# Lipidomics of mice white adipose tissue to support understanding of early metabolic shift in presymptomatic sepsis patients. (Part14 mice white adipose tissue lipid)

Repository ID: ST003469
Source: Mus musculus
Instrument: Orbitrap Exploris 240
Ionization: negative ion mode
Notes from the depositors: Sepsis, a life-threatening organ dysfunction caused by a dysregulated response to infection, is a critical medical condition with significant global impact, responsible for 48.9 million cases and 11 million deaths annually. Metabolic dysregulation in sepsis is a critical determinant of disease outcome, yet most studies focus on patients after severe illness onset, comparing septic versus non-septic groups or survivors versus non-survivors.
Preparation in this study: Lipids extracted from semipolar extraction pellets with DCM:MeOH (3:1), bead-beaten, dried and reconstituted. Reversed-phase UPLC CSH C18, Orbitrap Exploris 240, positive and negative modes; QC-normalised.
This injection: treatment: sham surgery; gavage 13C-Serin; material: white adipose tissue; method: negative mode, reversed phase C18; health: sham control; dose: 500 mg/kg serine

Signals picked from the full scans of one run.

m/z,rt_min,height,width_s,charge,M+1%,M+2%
822.423,5.61,3.1e5,7,1,46,15
225.897,5.62,3.7e5,75,-,-,-
890.410,5.62,1.7e5,7,1,52,-
548.167,5.63,1.8e5,7,1,48,-
271.921,5.63,1.6e5,76,-,-,-
544.173,5.65,6.6e5,6,1,30,91
554.201,5.65,2.1e5,7,1,37,67
1007.148,5.66,2.5e5,7,1,81,79
956.154,5.66,2.0e5,6,1,85,92
850.111,5.66,2.0e5,4,1,53,30
849.110,5.66,1.8e5,5,-,-,-
818.556,5.66,1.6e5,7,1,46,-
654.450,5.66,1.5e5,7,1,34,-
929.131,5.66,1.3e5,8,1,73,102
1038.077,5.67,1.7e5,6,1,78,-
1019.507,5.67,1.4e5,7,1,59,27
951.521,5.68,5.1e5,6,1,48,16
1013.491,5.68,3.0e5,5,1,53,18
1081.479,5.68,1.6e5,7,1,52,-
833.517,5.70,4.9e5,7,1,47,16
493.242,5.70,3.7e5,77,-,-,-
512.166,5.70,1.9e5,68,-,-,-
760.492,5.71,9.2e5,6,1,52,18
789.144,5.71,3.5e5,6,1,75,-
774.528,5.73,8.1e5,27,1,46,16
875.563,5.73,6.2e5,11,1,33,9
810.507,5.73,1.8e5,7,1,67,26
857.131,5.73,1.7e5,5,1,63,43
892.531,5.73,1.7e5,7,1,37,-
797.533,5.73,1.3e5,6,-,-,-
221.025,5.74,5.8e5,77,-,-,-
848.039,5.74,5.6e5,4,1,69,82
239.949,5.74,4.5e5,69,-,-,-
858.069,5.74,3.5e5,3,-,-,-
859.068,5.74,3.1e5,3,1,67,33
352.853,5.74,2.7e5,3,-,-,-
829.115,5.74,2.6e5,7,1,74,58
902.113,5.74,2.4e5,3,1,70,57
231.932,5.74,2.1e5,16,-,-,-
313.968,5.74,1.9e5,26,-,-,-
838.011,5.74,1.9e5,5,1,59,95
892.086,5.74,1.7e5,3,1,70,95
241.946,5.74,1.7e5,30,-,-,-
888.060,5.74,1.4e5,3,1,70,51
227.894,5.74,1.4e5,70,-,-,-
732.521,5.74,1.4e5,9,1,40,-
878.032,5.74,1.3e5,4,1,64,85
740.523,5.74,1.3e5,7,1,50,22
806.533,5.75,5.0e5,8,1,52,-
863.162,5.76,3.9e5,5,1,77,61
817.157,5.76,2.4e5,6,1,72,59
752.544,5.77,6.2e5,7,1,43,12
730.480,5.80,4.0e5,8,1,51,-
803.105,5.82,9.7e5,8,1,77,64
956.151,5.82,2.9e5,7,1,93,79
1028.049,5.82,2.6e5,7,1,100,-
929.132,5.82,2.5e5,7,1,81,93
636.256,5.82,1.7e5,7,1,33,93
849.111,5.82,1.4e5,5,1,67,57
1007.148,5.84,4.6e5,7,1,81,77
1030.047,5.84,3.5e5,6,1,61,35
808.571,5.84,3.3e5,13,1,51,-
1038.077,5.84,3.0e5,6,1,95,86
646.286,5.84,2.5e5,7,1,35,55
770.535,5.85,2.8e5,6,1,41,12
769.148,5.87,3.2e5,6,1,55,46
788.073,5.87,3.0e5,6,1,69,73
778.044,5.87,1.8e5,6,1,62,102
798.102,5.87,1.3e5,5,1,59,42
859.534,5.89,3.5e5,7,1,51,17
668.466,5.90,5.5e5,18,-,-,-
660.277,5.90,2.1e5,6,1,37,-
620.306,5.91,9.9e5,6,1,39,70
656.283,5.91,6.4e5,6,1,35,100
867.538,5.91,3.9e5,6,1,72,26
939.161,5.91,3.6e5,6,1,82,74
630.335,5.91,3.0e5,6,1,41,35
769.502,5.91,2.2e5,7,1,49,-
763.561,5.92,2.0e5,7,1,51,-
836.544,5.93,2.3e5,7,1,49,-
756.518,5.95,1.8e5,7,1,45,-
888.061,5.96,8.9e5,5,1,76,55
796.549,5.96,4.3e5,7,1,45,-
802.550,5.96,2.9e5,7,1,19,-
784.549,5.96,1.4e5,12,1,47,-
1271.747,5.96,1.4e5,6,1,69,34
806.135,5.97,7.3e5,6,1,73,58
860.114,5.97,6.0e5,7,1,78,49
870.001,5.97,5.5e5,5,1,64,47
868.003,5.97,3.5e5,6,1,86,-
229.874,5.97,2.7e5,79,-,-,-
736.516,5.97,1.8e5,8,1,46,-
815.140,5.97,1.4e5,5,1,60,53
671.099,5.98,1.4e5,7,1,64,-
732.494,5.99,2.9e5,7,1,53,-
263.889,6.00,2.1e5,76,-,-,-
808.548,6.01,5.0e5,8,1,51,16
686.476,6.01,2.1e5,7,-,-,-
764.523,6.02,2.6e5,6,1,54,-
953.121,6.02,2.0e5,6,1,84,72
